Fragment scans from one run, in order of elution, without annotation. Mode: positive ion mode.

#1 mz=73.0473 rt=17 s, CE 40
73.047	100,
55.055	84,
71.030	42,
61.011	23,
62.024	12,
56.050	10,
55.019	7,
71.530	6,
62.990	5,
56.058	5,
58.042	4,
57.034	4,
53.039	3

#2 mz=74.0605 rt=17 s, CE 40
74.060	100,
71.030	19,
57.034	8,
62.024	6,
56.050	3,
56.965	3,
71.530	3,
72.029	2,
58.029	1,
62.524	1,
56.059	1

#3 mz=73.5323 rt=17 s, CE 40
55.055	100,
71.030	53,
61.011	27,
62.024	19,
56.050	12,
71.530	11,
56.057	7,
55.018	7,
57.034	7,
62.990	5,
72.028	5,
53.039	4,
62.524	3,
58.042	3,
70.593	3

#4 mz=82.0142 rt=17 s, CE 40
71.030	100,
62.024	42,
55.055	27,
82.014	10,
56.965	4,
80.035	3

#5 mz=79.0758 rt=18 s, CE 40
53.039	100,
63.998	34,
56.965	27,
77.039	22,
61.011	18,
53.003	14,
60.987	11,
51.023	9,
77.182	6,
52.031	6

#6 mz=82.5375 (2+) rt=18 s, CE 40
71.030	100,
55.055	39,
62.024	33,
71.530	19,
72.028	11,
100.025	10,
62.525	7,
80.034	4,
63.023	3

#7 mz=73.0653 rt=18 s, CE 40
55.055	100,
71.030	53,
73.065	45,
61.011	26,
62.024	16,
56.050	12,
62.990	9,
57.034	8,
56.058	6,
55.018	6,
71.530	5,
61.004	4,
58.042	4

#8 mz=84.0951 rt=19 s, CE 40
72.028	100,
63.023	34,
56.050	24,
56.059	16,
53.003	12,
56.966	12,
55.055	7,
67.055	7,
71.952	6,
57.071	5,
51.035	3

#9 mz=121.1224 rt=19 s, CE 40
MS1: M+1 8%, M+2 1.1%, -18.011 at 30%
65.039	100,
93.071	88,
107.073	65,
91.055	57,
77.039	54,
79.054	53,
105.069	52,
103.055	44

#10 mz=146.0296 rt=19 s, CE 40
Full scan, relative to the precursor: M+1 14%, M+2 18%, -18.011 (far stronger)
68.982	100,
86.993	100,
105.003	76,
105.071	52

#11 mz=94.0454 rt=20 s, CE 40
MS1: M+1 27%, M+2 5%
71.030	100,
62.024	39,
67.055	15,
72.028	13,
63.023	5,
82.014	5,
53.039	4,
55.055	4,
80.035	3

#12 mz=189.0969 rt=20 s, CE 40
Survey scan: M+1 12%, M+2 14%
86.993	100,
105.003	75,
68.983	50,
147.050	30,
87.994	12,
106.004	10,
69.984	6,
148.052	6,
129.040	5,
165.062	5,
123.013	4

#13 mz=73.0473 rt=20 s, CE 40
73.047	100,
55.055	88,
71.030	35,
61.011	24,
62.024	10,
56.050	8,
62.990	6,
55.019	6,
57.034	5,
71.531	4,
56.058	4,
58.042	4

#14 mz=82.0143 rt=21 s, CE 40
71.030	100,
62.024	41,
55.055	36,
82.014	11,
80.035	5,
56.965	5

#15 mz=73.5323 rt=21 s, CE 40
55.055	100,
71.030	43,
61.011	29,
62.025	15,
56.050	14,
56.058	9,
62.990	6,
71.530	6,
55.018	6,
57.034	6,
53.039	5,
58.042	3

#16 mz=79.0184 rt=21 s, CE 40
53.039	100,
79.022	59,
63.998	44,
56.965	40,
60.987	21,
61.011	20,
77.039	17,
53.003	14,
51.023	7

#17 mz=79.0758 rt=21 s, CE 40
53.039	100,
56.965	35,
63.998	32,
61.011	19,
53.003	17,
60.987	15,
77.040	14

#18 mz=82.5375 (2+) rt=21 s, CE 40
71.030	100,
55.055	48,
62.024	32,
71.530	18,
72.028	14,
100.025	9,
62.525	5,
63.023	4,
80.035	4

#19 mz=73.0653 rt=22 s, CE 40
55.055	100,
73.065	50,
71.030	44,
61.011	25,
62.024	11,
56.050	11,
62.990	11,
56.058	6,
55.018	6,
71.530	6,
57.034	5,
58.042	4,
53.039	3

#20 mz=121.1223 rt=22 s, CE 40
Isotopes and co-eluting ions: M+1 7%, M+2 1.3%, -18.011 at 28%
93.070	100,
107.073	55,
105.070	54,
65.039	49,
91.055	39

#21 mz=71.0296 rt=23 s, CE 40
71.030	100,
55.055	49,
62.024	37,
57.058	11,
53.003	9,
62.525	8,
51.632	4,
52.324	4

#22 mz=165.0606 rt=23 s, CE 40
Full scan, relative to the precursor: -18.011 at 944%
86.993	100,
105.003	67,
68.983	45,
147.052	33,
120.081	25,
87.994	10,
106.005	9,
147.028	7,
69.984	6,
129.040	5,
148.051	5,
123.014	5,
137.095	5,
109.101	4,
119.036	4,
91.055	4,
142.034	4

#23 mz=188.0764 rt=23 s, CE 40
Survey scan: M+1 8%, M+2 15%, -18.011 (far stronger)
86.993	100,
105.003	82,
68.983	59,
147.050	40,
128.019	9,
165.062	7,
129.040	5,
123.015	5,
110.009	4

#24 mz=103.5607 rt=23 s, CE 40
71.030	100,
62.024	44,
100.024	40,
84.960	32,
82.014	28,
68.982	27,
86.993	25,
58.066	16,
72.028	9,
57.022	5

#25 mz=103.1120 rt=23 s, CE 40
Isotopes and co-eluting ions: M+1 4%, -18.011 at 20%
71.030	100,
62.024	33,
84.960	30,
100.024	29,
82.014	29,
58.066	14,
62.990	5,
83.014	4

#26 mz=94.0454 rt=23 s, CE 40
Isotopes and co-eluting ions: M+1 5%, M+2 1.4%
71.030	100,
62.024	40,
72.028	14,
82.014	7,
63.023	6,
80.035	4,
67.055	4

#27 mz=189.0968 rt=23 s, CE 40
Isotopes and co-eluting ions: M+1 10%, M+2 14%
86.993	100,
105.003	74,
68.983	53,
147.050	34,
87.994	13,
106.004	9,
69.984	7,
148.050	7,
165.061	6,
123.014	5,
129.039	4

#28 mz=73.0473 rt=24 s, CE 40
71.030	100,
73.047	64,
55.055	50,
62.024	39,
61.011	13,
71.531	9,
62.525	6,
56.050	6,
62.990	4,
55.018	3

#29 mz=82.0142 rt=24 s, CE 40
71.030	100,
62.024	49,
82.014	11,
55.055	7

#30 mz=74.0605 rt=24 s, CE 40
74.060	100,
71.030	88,
62.024	33,
71.530	16,
72.028	15,
57.034	8,
62.525	7,
56.050	5,
63.023	4

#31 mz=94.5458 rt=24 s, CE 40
71.030	100,
62.024	40,
72.028	20,
63.023	7,
82.014	7,
67.054	5,
80.035	3

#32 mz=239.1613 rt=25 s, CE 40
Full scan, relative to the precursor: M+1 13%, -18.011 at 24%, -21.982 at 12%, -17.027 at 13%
239.161	100,
193.108	8,
84.082	5,
166.098	4,
171.794	3

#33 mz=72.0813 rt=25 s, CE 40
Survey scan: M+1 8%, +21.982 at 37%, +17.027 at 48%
72.081	100,
55.055	17,
61.011	2,
57.058	1,
55.018	1,
62.990	1

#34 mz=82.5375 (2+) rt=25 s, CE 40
71.030	100,
62.024	39,
71.530	18,
72.028	14,
55.055	13,
100.024	10,
62.525	7,
80.035	5,
63.023	4

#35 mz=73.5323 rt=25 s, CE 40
71.030	100,
55.055	66,
62.024	31,
71.530	15,
61.011	13,
56.050	9,
62.990	6,
72.029	6,
57.034	5,
56.058	4,
62.525	4,
63.022	4

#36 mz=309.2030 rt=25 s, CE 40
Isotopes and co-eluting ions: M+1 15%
309.203	100,
80.948	11,
303.058	6,
142.594	4,
61.823	4,
70.792	4

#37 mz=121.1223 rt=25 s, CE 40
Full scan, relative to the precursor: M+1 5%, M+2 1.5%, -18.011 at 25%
91.056	100

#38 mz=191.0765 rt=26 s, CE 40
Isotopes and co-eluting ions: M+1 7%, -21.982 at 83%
191.076	100,
122.924	11,
88.990	2,
107.001	2,
70.980	1,
149.048	1,
105.963	1,
70.930	1

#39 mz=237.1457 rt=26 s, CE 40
237.145	100,
195.001	10,
158.156	9

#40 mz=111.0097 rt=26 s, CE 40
84.081	100,
70.980	22,
87.994	19,
69.983	19,
88.991	14,
101.026	12,
102.022	10,
83.016	9,
84.012	9,
106.004	8,
107.001	6,
68.983	5,
70.066	4,
69.070	3

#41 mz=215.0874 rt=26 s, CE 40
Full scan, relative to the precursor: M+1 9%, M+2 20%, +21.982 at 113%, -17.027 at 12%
84.081	100,
215.086	67,
198.061	51,
197.078	28

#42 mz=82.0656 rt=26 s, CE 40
71.030	100,
62.024	40,
55.055	7,
80.035	4

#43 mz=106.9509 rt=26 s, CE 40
60.045	100,
57.196	28,
70.979	22

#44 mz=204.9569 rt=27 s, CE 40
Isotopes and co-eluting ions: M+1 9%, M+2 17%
146.981	100,
86.097	27

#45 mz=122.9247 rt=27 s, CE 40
78.064	100,
72.081	92,
70.066	78,
57.086	71,
112.112	68,
68.895	68

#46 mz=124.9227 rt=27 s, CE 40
98.985	100,
84.961	46,
103.878	31

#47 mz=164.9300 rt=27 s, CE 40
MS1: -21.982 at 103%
164.930	100,
62.982	37,
96.922	3

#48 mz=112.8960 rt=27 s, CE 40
112.896	100,
84.081	8,
73.047	4,
91.058	3,
72.081	1

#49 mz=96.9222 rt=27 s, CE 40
96.922	100,
97.065	15

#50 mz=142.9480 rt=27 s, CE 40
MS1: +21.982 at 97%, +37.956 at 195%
124.937	100,
84.081	86,
142.948	58,
55.971	12,
86.035	12

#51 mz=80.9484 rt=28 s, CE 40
80.948	100,
79.054	18,
53.039	7

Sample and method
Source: Homo sapiens
Acquired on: Thermo Q Exactive HF-X Orbitrap
Sample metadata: genotype: ESRP1 knockdown (shRNA); material: gastric cancer cells; method: positive ion mode; strain: SNU-668 Erastin-resistant; sample source: siESRP1_1; treatment: Knockout
Data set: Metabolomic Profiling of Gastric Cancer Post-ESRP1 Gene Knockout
